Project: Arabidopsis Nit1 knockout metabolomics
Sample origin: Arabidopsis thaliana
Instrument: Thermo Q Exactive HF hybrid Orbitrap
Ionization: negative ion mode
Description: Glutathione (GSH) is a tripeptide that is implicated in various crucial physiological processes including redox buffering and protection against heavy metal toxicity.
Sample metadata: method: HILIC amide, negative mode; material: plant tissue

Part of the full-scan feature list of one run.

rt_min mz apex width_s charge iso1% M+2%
4.12 350.0370 8.4e5 10 1 11 -
4.12 175.0604 5.7e5 70 1 11 -
4.12 385.0894 5.7e5 8 - - -
4.12 111.0076 5.3e5 27 - - -
4.13 387.1663 1.6e6 8 1 21 3
4.13 335.0735 1.0e6 5 1 12 67
4.13 339.0673 3.7e5 8 1 15 -
4.13 133.0495 1.1e6 5 - - -
4.13 272.0779 8.2e5 15 - - -
4.13 308.0545 7.9e5 12 1 10 32
4.13 341.1455 5.3e5 10 1 21 -
4.13 128.9585 2.8e5 16 - - -
4.14 189.8574 9.3e5 37 - - -
4.15 103.0024 4.5e5 2 - - -
4.16 89.0232 2.1e6 6 - - -
4.16 404.1201 1.9e6 7 1 19 -
4.16 187.8604 1.5e6 36 1 3 -
4.16 133.0495 1.3e6 3 - - -
4.16 140.9852 3.2e5 4 - - -
4.17 71.0125 6.0e5 11 - - -
4.18 377.1010 3.1e6 8 1 18 29
4.18 100.0028 2.0e6 2 - - -
4.18 85.0282 7.7e5 3 - - -
4.18 110.0236 3.5e5 15 - - -
4.19 160.8411 7.6e5 24 - - -
4.19 389.1353 6.4e5 8 1 14 -
4.19 186.1129 4.2e5 15 - - -
4.19 333.0830 4.0e5 10 - - -
4.19 424.1466 3.0e5 7 1 17 -
4.20 100.0028 2.2e6 3 - - -
4.20 133.0495 1.1e6 20 1 8 -
4.20 83.0126 9.8e5 2 - - -
4.21 140.9852 6.8e5 3 - - -
4.21 418.1453 4.9e5 7 1 22 -
4.21 351.8614 3.6e5 7 - - -
4.21 253.0389 3.1e5 5 - - -
4.23 91.0025 1.7e6 5 - - -
4.23 72.9918 1.7e6 18 - - -
4.23 309.0465 5.5e5 10 - - -
4.23 353.8586 3.5e5 6 - - -
4.23 61.9783 3.1e5 5 - - -
4.23 287.0411 3.8e6 11 1 13 -
4.23 100.0028 2.2e6 11 - - -
4.23 292.0313 2.0e6 17 1 12 -
4.23 339.0933 1.2e6 20 1 15 -
4.23 243.0509 9.5e5 11 1 13 -
4.23 189.0762 6.1e5 5 - - -
4.23 281.0515 4.0e5 10 - - -
4.23 323.0177 3.8e5 10 - - -
4.23 211.0279 3.1e5 4 - - -
4.23 227.0193 3.0e5 11 - - -
4.23 227.0562 2.7e5 3 - - -
4.23 169.0134 2.7e5 10 - - -
4.24 172.9973 4.0e5 8 - - -
4.26 100.9324 1.1e6 41 - - -
4.26 177.0397 2.0e6 7 - - -
4.26 217.0714 7.4e5 5 - - -
4.26 173.0490 7.0e5 5 - - -
4.26 67.0176 3.8e5 10 - - -
4.26 281.0702 3.0e5 4 - - -
4.27 223.0457 2.6e6 7 1 9 -
4.27 183.9993 2.5e6 7 - - -
4.27 115.0025 1.8e6 15 - - -
4.27 159.0290 1.6e6 7 - - -
4.27 134.8640 1.0e6 30 - - -
4.27 421.1639 7.5e5 9 - - -
4.27 173.0155 7.5e5 9 - - -
4.27 63.5035 6.6e5 15 - - -
4.27 172.9651 5.9e5 7 - - -
4.27 136.8621 5.0e5 27 - - -
4.27 226.9312 4.3e5 7 - - -
4.27 581.1884 4.0e5 4 - - -
4.27 63.5045 3.8e5 13 - - -
4.27 143.0033 3.6e5 4 - - -
4.27 229.0545 3.0e5 5 - - -
4.27 240.9965 2.7e5 4 - - -
4.27 347.0505 2.7e5 6 - - -
4.28 144.0009 3.0e6 4 - - -
4.28 208.9854 2.5e6 7 1 8 -
4.28 132.8668 2.0e6 24 - - -
4.28 91.0024 2.0e6 4 - - -
4.28 361.1508 1.5e6 11 1 21 -
4.28 143.0002 9.1e5 1 - - -
4.28 173.0171 9.1e5 9 - - -
4.28 140.0091 6.0e5 6 - - -
4.28 351.0573 5.8e5 6 - - -
4.28 143.0038 5.1e5 4 - - -
4.28 213.0167 5.0e5 5 - - -
4.28 377.0536 4.2e5 6 - - -
4.28 390.0366 3.7e5 6 - - -
4.28 297.0982 3.3e5 4 - - -
4.28 305.1146 3.0e5 5 - - -
4.28 166.9953 2.7e5 9 - - -
4.29 172.9993 6.7e5 5 - - -
4.29 418.1352 4.9e5 7 - - -
4.29 86.0316 4.1e5 7 - - -
4.29 140.9851 3.1e5 3 - - -
4.30 130.0216 2.1e6 11 1 18 -
4.30 73.0282 1.2e6 11 - - -
4.30 469.0814 1.0e6 6 - - -
4.30 275.0411 8.5e5 6 - - -
4.30 192.0224 8.3e5 10 - - -
4.30 210.9825 7.6e5 7 - - -
4.30 172.9677 7.4e5 8 - - -
4.30 155.0089 6.3e5 6 - - -
4.30 237.0082 6.0e5 15 - - -
4.30 142.9661 4.1e5 8 - - -
4.30 253.9996 3.8e5 7 - - -
4.30 400.9449 3.6e5 7 - - -
4.30 68.9969 3.3e5 10 - - -
4.30 253.9429 3.1e5 8 - - -
4.30 182.9694 3.0e5 7 - - -
4.30 98.9894 2.9e5 8 - - -
4.30 130.9975 2.8e5 13 - - -
4.31 315.0031 6.6e5 11 - - -
4.31 384.0505 6.3e5 6 1 17 -
4.31 309.1016 3.7e5 6 - - -
4.32 91.0024 1.8e6 2 - - -
4.32 83.0126 3.9e6 10 - - -
4.32 127.0026 6.5e5 11 - - -
4.32 88.9868 4.4e5 11 - - -
4.32 185.0084 2.7e5 3 - - -
4.33 383.0470 4.2e6 8 - - -
4.33 78.9174 2.3e6 3 - - -
4.33 101.0232 2.2e6 7 - - -
4.33 147.0289 2.1e6 10 - - -
4.33 80.9154 1.9e6 1 - - -
4.33 228.0511 1.7e6 6 - - -
4.33 391.0328 1.3e6 6 - - -
4.33 87.0074 1.2e6 10 - - -
4.33 124.9869 1.2e6 8 - - -
4.33 287.0045 1.0e6 8 - - -
4.33 113.9902 8.4e5 10 - - -
4.33 385.1506 8.3e5 17 1 26 -
4.33 120.9953 5.6e5 5 - - -
4.33 86.7561 4.8e5 8 - - -
4.33 227.0599 4.7e5 2 - - -
4.33 817.5135 4.5e5 5 1 31 -
4.33 141.0183 4.0e5 7 - - -
4.33 124.9704 3.8e5 3 - - -
4.33 133.0131 3.6e5 8 - - -
4.33 254.0879 3.6e5 7 - - -
4.33 837.4835 3.6e5 2 - - -
4.33 313.0239 3.0e5 3 - - -
4.33 135.0288 2.9e5 2 - - -
4.33 174.0153 2.9e5 5 - - -
4.36 259.1189 8.2e5 4 - - -
4.36 143.0338 8.0e5 3 - - -
4.36 176.8165 7.9e5 7 - - -
4.36 206.7888 3.7e5 3 - - -
4.37 80.9155 4.6e6 3 - - -
4.37 78.9175 3.9e6 3 - - -
4.37 547.1464 3.5e6 5 1 27 -
4.37 421.0506 1.5e6 3 1 23 86
4.37 815.5001 1.5e6 2 1 40 -
4.37 220.0177 1.2e6 12 1 21 -
4.37 222.7645 1.2e6 4 - - -
4.37 248.0234 1.1e6 10 - - -
4.37 104.0058 8.1e5 15 - - -
4.37 288.9567 7.8e5 2 - - -
4.37 224.7627 7.6e5 4 - - -
4.37 180.8122 6.8e5 6 - - -
4.37 290.9546 6.1e5 3 - - -
4.37 220.7665 5.8e5 3 - - -
4.37 379.0975 5.6e5 3 - - -
4.37 627.0727 5.4e5 3 - - -
4.37 629.0701 5.4e5 3 - - -
4.37 67.7362 4.3e5 3 - - -
4.37 378.1046 3.8e5 2 - - -
4.37 68.2356 3.5e5 4 - - -
4.37 317.1144 3.0e5 5 - - -
4.37 204.7911 2.7e5 3 - - -
4.37 178.8145 1.1e6 6 - - -
4.37 325.0779 6.6e5 19 - - -
4.37 99.0439 3.3e5 4 - - -
4.38 135.0441 4.6e5 5 - - -
4.38 173.0447 2.6e5 9 - - -
4.39 335.0624 4.1e5 4 - - -
4.39 165.0185 3.3e5 12 - - -
4.39 297.0354 2.7e5 9 - - -
4.39 417.1407 4.2e6 5 1 17 -
4.40 134.0461 1.2e6 2 - - -
4.40 295.1034 7.2e5 6 - - -
4.40 119.0490 3.4e5 5 - - -
4.40 140.9851 2.7e5 3 - - -
4.41 399.0572 4.0e5 4 - - -
4.42 71.0125 3.5e6 13 - - -
4.42 100.0028 1.5e6 24 - - -
4.42 345.1193 1.5e6 6 1 17 -
4.42 161.0810 2.8e5 17 - - -
4.42 299.1138 2.7e5 5 - - -
4.43 71.0125 3.6e6 2 - - -
4.43 297.1012 2.8e5 4 - - -
4.43 577.1567 2.6e5 6 1 42 -
4.44 132.8667 1.6e6 3 - - -
4.44 309.1193 5.7e5 6 1 10 -
4.44 163.0603 4.3e5 18 - - -
4.46 132.8667 1.3e6 3 - - -
4.48 91.0024 2.0e6 17 - - -
4.48 209.0662 7.4e5 8 1 11 -
4.49 149.0446 3.6e5 10 - - -
4.49 195.0504 3.3e5 10 - - -
4.50 309.0830 1.2e6 6 1 13 -
4.50 521.2033 1.0e6 5 1 25 -
4.50 567.2091 3.8e5 9 1 30 -
4.50 584.1994 2.8e5 7 1 32 -
4.54 61.9862 4.1e5 6 - - -
4.54 145.0496 2.7e5 6 - - -
4.54 160.0606 1.2e6 4 1 7 -
4.54 197.8074 1.1e6 7 - - -
4.54 142.0499 9.6e5 4 1 6 -
4.54 117.0182 9.0e5 6 - - -
4.54 162.8382 8.4e5 15 - - -
4.54 353.8586 4.4e5 11 - - -
4.54 315.8846 3.4e5 8 - - -
4.55 195.8103 8.8e5 6 - - -
4.55 199.8045 5.1e5 7 - - -
4.57 72.9918 9.2e5 2 - - -
4.58 122.9746 1.6e6 7 - - -
4.58 134.8640 1.1e6 23 - - -
4.58 299.0774 1.1e6 5 1 16 -
4.58 160.8411 9.5e5 14 - - -
4.58 444.1371 9.1e5 5 1 24 -
4.58 146.9650 5.8e5 8 - - -
4.58 351.8615 4.1e5 10 - - -
4.59 323.0984 1.2e6 6 - - -
4.59 187.8604 1.1e6 12 - - -
4.59 385.1508 7.8e5 7 - - -
4.59 565.1934 5.1e5 4 1 26 -
4.59 357.1194 4.6e5 12 - - -
4.59 581.1887 4.0e5 3 1 42 16
4.59 190.9278 3.8e5 16 - - -
4.59 162.9390 2.7e5 8 - - -
4.60 146.9376 3.0e5 16 - - -
4.63 189.8574 6.4e5 11 - - -
4.63 214.8796 6.0e5 9 - - -
4.63 322.0935 5.5e5 9 - - -
4.63 211.0278 4.9e5 4 - - -
4.63 519.1876 3.3e5 4 1 35 -
4.63 128.9585 3.0e5 19 - - -
4.63 263.0159 2.7e5 16 - - -
4.64 311.1350 2.5e6 8 1 16 3
4.64 313.0568 3.6e5 11 1 20 -
4.65 167.0553 2.2e6 4 1 5 -
4.65 101.0232 7.1e5 3 - - -
4.66 239.0771 4.2e6 5 1 9 2
4.67 325.1141 8.0e5 8 - - -
4.68 83.0126 3.2e6 2 1 6 -
4.68 122.9746 2.7e6 2 - - -
4.68 132.8667 1.8e6 15 - - -
4.68 291.0724 6.7e5 15 - - -
4.68 227.0063 5.4e5 7 - - -
4.68 116.9274 5.0e5 23 - - -
4.68 146.0166 4.6e5 6 - - -
4.68 315.0030 3.5e5 4 - - -
4.68 142.9902 3.3e5 4 - - -
4.68 111.0093 2.9e5 4 - - -
4.68 227.0132 2.9e5 2 - - -
4.68 240.9965 2.7e5 7 - - -
4.68 255.0129 2.6e5 8 - - -
4.68 366.0396 2.3e6 6 1 23 -
4.68 100.0109 1.6e6 7 - - -
4.68 275.0411 9.4e5 6 - - -
4.68 172.9992 7.6e5 4 - - -
4.68 173.0508 7.5e5 5 - - -
4.68 173.0153 7.4e5 7 - - -
4.68 238.0284 4.1e5 7 1 22 -
4.68 99.0092 4.0e5 3 - - -
4.68 263.0563 3.6e5 4 - - -
4.68 61.9962 3.1e5 8 - - -
4.69 163.0061 4.6e5 4 - - -
4.69 143.0290 4.4e5 4 - - -
4.69 101.0116 3.5e5 4 - - -
4.69 99.0257 2.8e5 4 - - -
4.70 83.0125 3.6e6 6 - - -
4.70 213.0780 4.5e5 4 - - -
4.71 68.9969 3.3e5 6 - - -
4.71 73.0282 1.1e6 7 - - -
4.71 287.0045 8.4e5 6 - - -
4.71 113.9902 7.1e5 7 1 14 -
4.71 88.9867 4.1e5 8 - - -
4.71 174.0153 3.3e5 4 - - -
4.71 154.9976 3.1e5 7 - - -
4.71 290.9449 3.0e5 6 - - -
4.71 228.9799 3.0e5 7 - - -
4.72 208.9854 4.2e6 6 1 6 34
4.72 383.0470 4.1e6 6 1 15 -
4.72 122.9746 2.9e6 5 - - -
4.72 147.0289 2.1e6 7 - - -
4.72 101.0232 2.1e6 7 - - -
4.72 385.1506 1.6e6 4 1 22 -
4.72 349.0305 1.3e6 6 1 9 -
4.72 87.0074 1.2e6 7 - - -
4.72 124.9869 1.1e6 6 - - -
4.72 391.0328 9.1e5 5 1 11 -
4.72 245.0068 8.7e5 3 - - -
4.72 63.5035 8.3e5 8 - - -
4.72 155.0340 7.3e5 4 - - -
4.72 256.0463 6.7e5 5 - - -
4.72 127.0026 5.5e5 7 - - -
4.72 400.9451 5.0e5 6 - - -
4.72 86.7561 4.9e5 6 - - -
4.72 418.1358 4.7e5 4 - - -
4.72 63.5045 4.6e5 8 - - -
4.72 182.9694 4.4e5 7 - - -
4.72 170.9928 4.3e5 4 - - -
4.72 130.9975 3.8e5 7 - - -
4.72 390.0365 3.8e5 4 - - -
4.72 373.0224 3.7e5 4 - - -
4.72 67.0176 3.2e5 7 - - -
4.72 359.0989 3.1e5 8 - - -
4.72 247.0040 2.8e5 3 - - -
4.73 166.9953 3.4e5 8 - - -
4.73 320.0541 2.8e5 6 - - -
4.74 91.0024 1.9e6 3 - - -
4.74 136.8620 5.7e5 22 - - -
4.74 272.0263 3.9e5 4 - - -
4.74 146.9649 3.2e5 2 - - -
4.74 61.9957 3.1e5 14 - - -
4.74 189.0035 2.7e5 7 - - -
4.75 115.0693 1.4e6 3 - - -
4.75 330.0832 1.4e6 4 - - -
4.75 304.0676 1.3e6 4 1 12 -
4.75 322.0779 8.3e5 4 1 9 -
4.75 521.2035 8.0e5 4 1 30 -
4.75 122.0236 5.8e5 4 - - -
4.75 226.9314 4.8e5 7 - - -
4.75 284.0776 4.7e5 4 - - -
4.75 253.9427 4.1e5 9 - - -
4.75 301.0931 3.3e5 3 - - -
4.75 259.1189 3.2e5 3 - - -
4.75 200.0559 3.2e5 3 - - -
4.75 381.0828 2.9e5 5 - - -
4.76 281.0879 1.9e6 6 1 11 -
4.76 130.0498 1.6e6 4 1 11 -
4.76 305.0879 7.4e5 3 - - -
4.76 545.1307 7.4e5 9 - - -
4.76 347.0986 5.8e5 3 - - -
4.76 254.0310 5.0e5 9 - - -
4.76 414.1044 5.9e5 4 1 14 -
4.76 430.1214 5.1e5 5 - - -
4.76 323.0983 3.4e5 3 - - -
4.76 88.0391 3.1e5 7 - - -
4.76 369.1191 3.0e5 4 - - -
4.77 83.0126 1.7e6 7 - - -
4.77 399.0936 4.7e5 3 - - -
4.77 458.1529 3.0e5 3 - - -
4.77 345.1193 2.8e5 5 - - -
4.78 306.0579 2.9e5 5 - - -
4.79 71.0125 4.3e6 10 - - -
4.79 195.0327 4.1e5 5 - - -
4.79 312.0952 3.3e5 5 - - -
4.79 243.0622 2.2e6 5 1 10 -
4.79 222.0769 1.4e6 6 1 12 -
4.79 194.9963 1.2e6 4 - - -
4.79 289.0678 9.3e5 5 1 6 -
4.79 160.8411 7.2e5 7 - - -
4.79 74.9897 6.6e5 4 - - -
4.79 283.0858 3.2e5 2 - - -
4.79 565.1930 2.8e5 3 - - -
4.80 162.8382 7.7e5 7 - - -
4.80 393.1769 3.4e5 6 - - -
4.81 103.0025 3.7e6 3 - - -
4.82 194.1028 1.7e6 10 1 7 -
4.82 119.0271 8.9e5 5 - - -
4.82 179.0554 4.7e5 7 - - -
4.82 480.1016 3.9e5 5 - - -
4.82 625.2154 3.3e5 5 1 30 -
4.82 96.9589 2.4e6 4 - - -
4.82 187.8604 1.1e6 7 - - -
4.82 556.0661 9.7e5 3 1 21 24
4.82 119.0298 4.2e5 5 - - -
4.83 216.8767 3.0e5 7 - - -
4.84 197.8074 2.6e6 5 - - -
4.84 195.8103 1.9e6 5 - - -
4.84 351.8615 1.6e6 6 - - -
4.84 353.8585 1.5e6 6 - - -
4.84 315.8846 1.3e6 6 1 8 65
4.84 199.8045 1.1e6 5 - - -
4.84 189.8574 8.7e5 6 - - -
4.84 355.8554 4.6e5 6 - - -
4.84 134.8936 3.0e5 5 - - -
4.85 214.8796 9.1e5 6 - - -
4.86 112.9868 4.7e6 2 1 5 -
4.86 241.8988 3.1e5 6 - - -
4.87 444.1371 1.1e6 3 1 17 -
4.89 91.0024 2.0e6 3 - - -
4.89 139.0060 3.1e5 4 - - -
4.89 385.1507 3.6e6 3 1 21 3
4.89 145.0132 2.1e6 4 - - -
4.89 134.8639 9.7e5 5 - - -
4.89 100.9324 5.5e5 4 - - -
4.89 335.1351 5.1e5 4 1 19 -
4.89 614.1736 5.1e5 4 1 29 -
4.89 381.0830 4.5e5 6 1 29 -
4.89 136.8620 3.9e5 5 - - -
4.89 399.0935 2.9e5 4 - - -
4.89 245.0068 2.9e5 4 - - -
4.90 311.1350 1.8e6 5 1 14 -
4.90 132.8668 1.5e6 5 - - -
